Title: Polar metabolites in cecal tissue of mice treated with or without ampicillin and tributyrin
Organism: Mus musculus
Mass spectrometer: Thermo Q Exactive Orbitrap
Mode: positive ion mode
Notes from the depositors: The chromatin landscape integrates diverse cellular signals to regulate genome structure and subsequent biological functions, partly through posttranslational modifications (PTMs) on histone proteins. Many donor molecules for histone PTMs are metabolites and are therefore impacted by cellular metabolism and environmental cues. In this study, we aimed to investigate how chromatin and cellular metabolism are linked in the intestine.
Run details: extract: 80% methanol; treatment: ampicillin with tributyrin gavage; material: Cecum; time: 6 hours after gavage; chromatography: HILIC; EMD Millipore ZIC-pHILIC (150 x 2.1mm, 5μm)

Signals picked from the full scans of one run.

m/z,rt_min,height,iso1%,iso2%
368.280,2.85,3.7e5,21,-
386.326,2.85,3.5e5,-,-
199.149,2.85,2.6e5,-,-
394.296,2.85,1.7e5,-,-
126.022,2.85,1.5e5,-,-
172.097,2.85,1.4e5,-,-
107.070,2.85,1.4e5,-,-
371.327,2.85,1.2e5,-,-
85.027,2.85,1.1e5,-,-
85.028,2.85,9.1e4,-,-
358.295,2.85,9.0e4,-,-
293.161,2.85,8.9e4,-,-
282.137,2.85,8.6e4,-,-
160.133,2.85,8.0e4,-,-
131.070,2.85,7.7e4,-,-
270.134,2.85,6.9e4,-,-
337.274,2.85,6.3e4,-,-
514.283,2.86,7.6e5,35,-
504.309,2.86,7.6e5,50,-
508.340,2.86,7.6e5,-,-
538.422,2.86,6.0e5,-,-
581.437,2.86,5.9e5,-,-
566.453,2.86,5.3e5,-,-
574.278,2.86,4.2e5,-,-
720.574,2.86,3.3e5,-,-
638.402,2.86,3.3e5,-,-
453.344,2.86,3.1e5,-,-
206.139,2.88,5.7e5,-,-
130.086,2.88,5.1e5,7,-
226.180,2.88,5.1e5,9,-
416.337,2.88,5.0e5,26,-
236.095,2.88,3.9e5,-,-
288.217,2.88,3.8e5,-,-
222.053,2.88,3.6e5,-,-
314.232,2.88,3.6e5,-,-
208.154,2.88,3.4e5,-,-
330.264,2.88,3.3e5,-,-
218.085,2.88,2.8e5,-,-
343.295,2.88,2.5e5,-,-
316.248,2.88,2.4e5,-,-
299.149,2.88,2.2e5,-,-
414.321,2.88,2.1e5,-,-
247.167,2.88,2.0e5,-,-
423.362,2.88,1.9e5,-,-
342.264,2.88,1.9e5,-,-
230.175,2.88,1.9e5,-,-
388.306,2.88,1.8e5,-,-
386.290,2.88,1.8e5,-,-
258.243,2.88,1.7e5,-,-
326.378,2.88,1.6e5,-,-
332.243,2.88,1.4e5,-,-
360.274,2.88,1.3e5,-,-
314.181,2.88,1.3e5,-,-
266.196,2.88,1.3e5,-,-
216.159,2.88,1.2e5,-,-
227.175,2.88,1.2e5,-,-
384.274,2.88,1.2e5,-,-
302.196,2.88,1.1e5,-,-
324.137,2.88,1.1e5,-,-
213.123,2.88,9.8e4,-,-
160.043,2.88,9.3e4,-,-
165.076,2.88,8.6e4,-,-
362.254,2.88,8.4e4,-,-
353.174,2.88,8.2e4,-,-
286.201,2.88,7.9e4,-,-
231.170,2.88,7.5e4,-,-
252.144,2.88,7.4e4,-,-
402.285,2.88,7.2e4,-,-
183.113,2.88,7.0e4,-,-
174.112,2.88,6.9e4,-,-
398.193,2.88,6.9e4,-,-
352.152,2.88,6.8e4,-,-
358.259,2.88,6.4e4,-,-
207.138,2.88,6.4e4,-,-
339.289,2.88,6.2e4,-,-
275.143,2.88,6.0e4,-,-
240.102,2.88,6.0e4,-,-
309.206,2.88,5.7e4,-,-
310.222,2.88,5.7e4,-,-
797.468,2.89,7.3e5,60,-
579.292,2.89,6.8e5,-,-
603.291,2.89,5.0e5,-,-
441.373,2.89,4.3e5,-,-
581.307,2.89,4.0e5,-,-
599.318,2.89,3.9e5,-,-
583.324,2.89,3.8e5,-,-
456.332,2.89,3.3e5,-,-
452.313,2.89,3.3e5,-,-
478.263,2.89,3.0e5,-,-
599.394,2.89,2.9e5,-,-
701.530,2.89,2.1e5,-,-
202.180,2.91,4.1e5,12,-
255.065,2.91,3.6e5,16,-
192.069,2.91,2.3e5,-,-
124.087,2.91,2.0e5,-,-
215.128,2.91,1.7e5,-,-
318.300,2.91,1.0e5,-,-
368.352,2.91,9.7e4,-,-
258.170,2.91,8.1e4,-,-
168.102,2.91,6.7e4,-,-
366.337,2.91,6.3e4,-,-
330.131,2.91,6.3e4,-,-
184.133,2.91,5.9e4,-,-
597.303,2.92,6.4e5,-,-
563.265,2.92,6.2e5,51,-
743.577,2.92,5.4e5,-,-
556.341,2.92,4.6e5,-,-
572.337,2.92,4.5e5,-,-
574.351,2.92,3.7e5,-,-
795.608,2.92,3.5e5,-,-
549.319,2.92,3.2e5,-,-
780.588,2.92,2.6e5,-,-
773.623,2.92,2.5e5,-,-
627.534,2.92,2.3e5,-,-
793.556,2.92,1.7e5,-,-
125.071,2.94,1.7e5,-,-
342.337,2.94,8.7e4,23,-
397.415,2.94,8.0e4,31,-
594.485,2.95,3.8e5,-,-
718.536,2.95,3.6e5,44,-
718.573,2.95,2.7e5,-,-
796.583,2.95,2.7e5,-,-
837.547,2.95,2.5e5,-,-
789.546,2.95,2.3e5,-,-
603.534,2.95,2.0e5,-,-
764.596,2.95,1.4e5,-,-
298.097,2.97,6.3e5,12,4
241.204,2.97,3.6e5,32,-
170.117,2.97,1.6e5,-,-
332.331,2.97,1.5e5,27,-
188.128,2.97,1.4e5,-,-
204.123,2.97,9.4e4,-,-
150.058,2.97,7.0e4,-,-
304.212,2.97,6.4e4,-,-
170.092,2.97,6.3e4,-,-
747.571,2.98,4.3e5,-,-
814.629,2.98,3.8e5,53,-
839.634,2.98,2.5e5,68,-
765.525,2.98,2.2e5,-,-
723.514,2.98,2.0e5,-,-
830.568,2.98,1.9e5,57,-
764.558,2.98,1.8e5,-,-
775.545,2.98,1.8e5,-,-
814.555,2.98,1.5e5,51,-
502.373,2.98,1.3e5,-,-
520.508,2.98,8.2e4,-,-
90.091,3.00,5.1e5,5,-
190.107,3.00,4.9e5,9,-
130.159,3.00,3.2e5,9,-
246.170,3.00,2.3e5,12,-
284.331,3.00,2.2e5,19,-
101.071,3.00,1.7e5,-,-
150.112,3.00,1.4e5,-,-
194.118,3.00,1.3e5,-,-
304.300,3.00,7.4e4,25,-
143.154,3.00,7.0e4,-,-
142.086,3.00,6.6e4,-,-
776.557,3.01,4.0e5,-,-
654.331,3.01,3.5e5,44,-
755.575,3.01,1.8e5,-,-
779.576,3.01,1.3e5,-,-
778.536,3.01,1.2e5,49,-
800.614,3.01,1.2e5,-,-
815.691,3.01,1.1e5,-,-
755.540,3.01,1.1e5,-,-
194.085,3.03,6.4e5,9,5
102.128,3.03,1.6e5,-,-
112.087,3.03,1.2e5,-,-
95.060,3.03,8.8e4,-,-
702.539,3.04,4.1e5,-,-
741.525,3.04,2.3e5,-,-
804.552,3.04,1.8e5,61,-
842.662,3.04,1.3e5,60,-
798.597,3.04,9.9e4,-,-
478.322,3.04,8.7e4,-,-
531.274,3.04,8.7e4,-,-
738.541,3.04,8.4e4,-,-
720.549,3.04,7.3e4,-,-
59.061,3.06,2.4e5,-,-
106.086,3.06,1.3e5,-,-
158.081,3.06,7.2e4,-,-
637.305,3.07,2.1e5,-,-
820.523,3.07,9.7e4,-,-
765.561,3.07,9.4e4,-,-
731.576,3.07,6.6e4,-,-
213.098,3.09,1.6e5,-,-
214.091,3.09,9.6e4,-,-
157.170,3.09,7.0e4,-,-
818.605,3.10,9.4e4,-,-
864.645,3.10,7.2e4,-,-
796.523,3.13,1.4e5,-,-
798.538,3.13,1.0e5,-,-
822.538,3.13,7.0e4,-,-
870.693,3.13,6.7e4,-,-
90.055,3.15,6.8e5,-,-
793.592,3.16,1.8e5,-,-
716.610,3.16,6.2e4,-,-
139.098,3.18,1.5e5,-,-
339.345,3.18,7.3e4,-,-
742.634,3.19,1.3e5,56,-
